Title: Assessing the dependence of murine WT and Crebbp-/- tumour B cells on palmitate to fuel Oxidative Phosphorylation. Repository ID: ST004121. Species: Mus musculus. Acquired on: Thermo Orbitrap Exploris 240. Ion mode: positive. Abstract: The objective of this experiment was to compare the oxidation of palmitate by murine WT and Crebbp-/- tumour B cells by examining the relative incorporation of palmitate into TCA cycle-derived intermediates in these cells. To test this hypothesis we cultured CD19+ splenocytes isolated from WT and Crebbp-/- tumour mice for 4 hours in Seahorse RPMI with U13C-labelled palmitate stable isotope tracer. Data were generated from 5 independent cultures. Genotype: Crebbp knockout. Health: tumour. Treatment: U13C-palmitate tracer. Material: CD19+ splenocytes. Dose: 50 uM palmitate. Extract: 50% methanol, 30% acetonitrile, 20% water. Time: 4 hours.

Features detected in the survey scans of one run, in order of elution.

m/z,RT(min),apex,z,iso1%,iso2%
709.792,14.32,1.3e5,-,-,-
503.230,14.32,6.5e4,-,-,-
119.040,14.32,6.1e4,-,-,-
252.049,14.32,5.5e4,-,-,-
273.960,14.33,9.7e4,-,-,-
512.235,14.35,1.1e5,-,-,-
95.061,14.36,9.4e5,-,-,-
297.960,14.36,6.5e4,-,-,-
374.904,14.41,9.4e4,-,-,-
198.001,14.41,8.8e4,-,-,-
194.118,14.45,1.1e6,-,-,-
406.189,14.45,9.7e5,1,8,-
445.165,14.45,7.1e5,-,-,-
827.923,14.45,7.1e4,-,-,-
194.085,14.46,8.7e5,-,-,-
250.051,14.46,7.0e5,-,-,-
405.200,14.46,3.7e5,-,-,-
235.080,14.46,3.3e5,-,-,-
343.165,14.48,8.5e4,-,-,-
194.085,14.51,8.2e5,-,-,-
447.161,14.51,7.4e4,-,-,-
621.319,14.51,5.2e4,-,-,-
98.071,14.53,2.4e5,-,-,-
421.174,14.53,6.8e4,-,-,-
397.184,14.56,3.1e5,-,-,-
236.073,14.56,1.9e5,-,-,-
828.424,14.56,6.1e4,-,-,-
274.944,14.56,5.3e4,-,-,-
161.107,14.58,2.4e5,-,-,-
72.081,14.58,6.8e4,-,-,-
95.061,14.59,9.3e5,-,-,-
118.086,14.59,6.2e5,-,-,-
339.621,14.59,1.1e5,-,-,-
601.288,14.59,6.3e4,-,-,-
212.098,14.61,7.6e5,-,-,-
406.691,14.61,3.3e5,-,-,-
828.090,14.61,6.1e4,-,-,-
256.166,14.61,5.3e4,-,-,-
194.118,14.62,1.1e6,-,-,-
212.101,14.62,2.4e5,-,-,-
656.253,14.62,9.1e4,-,-,-
356.006,14.62,9.1e4,-,-,-
216.066,14.64,7.9e4,-,-,-
194.085,14.66,7.7e5,-,-,-
96.957,14.66,1.4e5,-,-,-
296.926,14.66,1.2e5,-,-,-
600.284,14.67,2.1e5,-,-,-
194.118,14.69,1.1e6,-,-,-
128.954,14.69,5.9e5,-,-,-
335.158,14.69,5.8e4,-,-,-
122.006,14.71,5.7e4,-,-,-
162.929,14.74,1.9e5,-,-,-
263.146,14.74,1.1e5,-,-,-
140.972,14.74,7.2e4,-,-,-
168.946,14.77,2.8e5,-,-,-
98.071,14.77,1.7e5,-,-,-
256.059,14.77,1.4e5,-,-,-
85.076,14.77,5.9e4,-,-,-
218.949,14.79,1.1e5,-,-,-
118.086,14.80,6.3e5,-,-,-
202.922,14.80,3.1e5,-,-,-
212.090,14.80,1.9e5,-,-,-
144.927,14.80,6.9e4,-,-,-
376.018,14.80,6.0e4,-,-,-
296.052,14.82,2.1e5,-,-,-
362.898,14.82,8.6e4,-,-,-
164.930,14.85,2.5e5,-,-,-
186.912,14.85,2.2e5,-,-,-
186.944,14.85,1.1e5,-,-,-
306.903,14.85,5.3e4,-,-,-
268.893,14.87,2.7e5,-,-,-
226.904,14.87,2.2e5,-,-,-
226.937,14.87,1.2e5,-,-,-
215.094,14.87,1.0e5,-,-,-
340.041,14.87,5.6e4,-,-,-
362.023,14.89,1.9e5,-,-,-
484.896,14.89,1.5e5,-,-,-
292.908,14.89,1.1e5,-,-,-
212.104,14.89,1.1e5,-,-,-
206.943,14.89,7.9e4,-,-,-
308.886,14.90,1.7e5,-,-,-
266.897,14.90,1.6e5,-,-,-
180.964,14.90,1.4e5,-,-,-
414.850,14.90,1.1e5,-,-,-
250.892,14.90,7.8e4,-,-,-
332.869,14.90,6.4e4,-,-,-
464.845,14.90,6.2e4,-,-,-
334.865,14.90,5.3e4,-,-,-
480.822,14.90,5.1e4,-,-,-
194.118,14.92,1.1e6,-,-,-
212.102,14.92,2.0e5,-,-,-
374.858,14.92,1.3e5,-,-,-
402.016,14.92,1.2e5,-,-,-
312.908,14.92,1.0e5,-,-,-
546.793,14.92,7.8e4,-,-,-
286.928,14.92,7.3e4,-,-,-
460.841,14.92,6.8e4,-,-,-
358.880,14.92,6.1e4,-,-,-
398.873,14.92,5.9e4,-,-,-
440.830,14.92,5.9e4,-,-,-
290.884,14.92,5.4e4,-,-,-
530.816,14.92,5.3e4,-,-,-
690.807,14.92,5.2e4,-,-,-
378.879,14.93,1.1e5,-,-,-
444.851,14.93,6.0e4,-,-,-
484.844,14.95,5.1e4,-,-,-
95.061,14.99,9.7e5,-,-,-
194.118,15.02,1.1e6,-,-,-
118.086,15.02,5.8e5,-,-,-
582.273,15.02,1.8e5,1,24,-
316.188,15.02,6.2e4,-,-,-
100.078,15.02,5.8e4,-,-,-
175.133,15.04,5.7e4,-,-,-
96.064,15.07,6.5e4,-,-,-
128.948,15.09,7.1e4,-,-,-
675.841,15.10,6.2e4,-,-,-
854.296,15.12,1.2e5,-,-,-
812.305,15.12,1.2e5,-,-,-
823.296,15.12,1.1e5,2,99,-
802.785,15.12,1.1e5,-,-,-
79.648,15.12,9.2e4,-,-,-
72.759,15.12,7.3e4,-,-,-
250.178,15.12,6.9e4,-,-,-
696.821,15.13,4.0e5,-,-,-
234.912,15.13,3.4e5,-,-,-
381.878,15.13,2.4e5,-,-,-
274.902,15.13,2.2e5,-,-,-
634.821,15.13,2.0e5,-,-,-
621.857,15.13,1.4e5,-,-,-
340.868,15.13,1.2e5,-,-,-
865.287,15.13,8.4e4,-,-,-
173.078,15.13,6.5e4,-,-,-
896.788,15.13,6.1e4,-,-,-
784.735,15.13,5.8e4,-,-,-
658.775,15.15,4.3e5,-,-,-
864.786,15.15,3.3e5,-,-,-
106.972,15.15,3.1e5,-,-,-
747.831,15.15,2.8e5,-,-,-
789.822,15.15,2.4e5,-,-,-
420.867,15.15,2.2e5,-,-,-
168.941,15.15,2.1e5,-,-,-
623.830,15.15,2.0e5,-,-,-
844.776,15.15,1.8e5,-,-,-
873.804,15.15,1.8e5,-,-,-
801.314,15.15,1.6e5,-,-,-
698.769,15.15,1.3e5,-,-,-
742.758,15.15,1.3e5,-,-,-
528.856,15.15,1.2e5,-,-,-
539.847,15.15,1.2e5,-,-,-
696.853,15.15,1.1e5,-,-,-
728.824,15.15,8.6e4,-,-,-
678.772,15.15,6.9e4,-,-,-
77.206,15.15,6.9e4,-,-,-
316.921,15.15,6.8e4,-,-,-
75.201,15.15,6.7e4,-,-,-
85.221,15.15,6.5e4,-,-,-
790.323,15.15,6.4e4,-,-,-
497.856,15.15,5.8e4,-,-,-
731.754,15.15,5.6e4,-,-,-
209.973,15.15,5.5e4,-,-,-
593.807,15.15,5.5e4,-,-,-
783.780,15.15,5.2e4,-,-,-
778.831,15.16,1.1e6,1,12,8
698.794,15.16,9.4e5,-,-,-
358.919,15.16,7.3e5,-,-,-
212.936,15.16,6.8e5,-,-,-
685.830,15.16,4.8e5,1,14,-
862.813,15.16,4.0e5,1,10,-
398.885,15.16,3.7e5,-,-,-
643.839,15.16,3.4e5,1,14,-
612.838,15.16,2.4e5,-,-,-
665.821,15.16,2.4e5,-,-,-
354.896,15.16,1.7e5,-,-,-
382.879,15.16,1.7e5,-,-,-
764.740,15.16,1.6e5,-,-,-
885.297,15.16,1.4e5,2,107,-
717.332,15.16,1.4e5,-,-,-
79.648,15.16,1.3e5,-,-,-
122.058,15.16,1.3e5,-,-,-
559.856,15.16,1.2e5,-,-,-
875.777,15.16,1.1e5,-,-,-
770.314,15.16,1.1e5,2,70,-
687.803,15.16,1.1e5,-,-,-
697.323,15.16,1.1e5,2,44,-
781.305,15.16,1.0e5,-,-,-
88.979,15.16,9.3e4,-,-,-
102.974,15.16,8.4e4,-,-,-
550.838,15.16,8.3e4,-,-,-
561.829,15.16,7.7e4,-,-,-
655.332,15.16,7.6e4,-,-,-
538.163,15.16,7.6e4,-,-,-
874.306,15.16,7.5e4,-,-,-
466.856,15.16,7.2e4,-,-,-
186.957,15.16,6.8e4,-,-,-
178.159,15.16,6.3e4,-,-,-
886.799,15.16,5.9e4,-,-,-
866.758,15.16,5.6e4,-,-,-
824.799,15.16,5.3e4,-,-,-
519.838,15.16,5.3e4,-,-,-
98.311,15.16,5.1e4,-,-,-
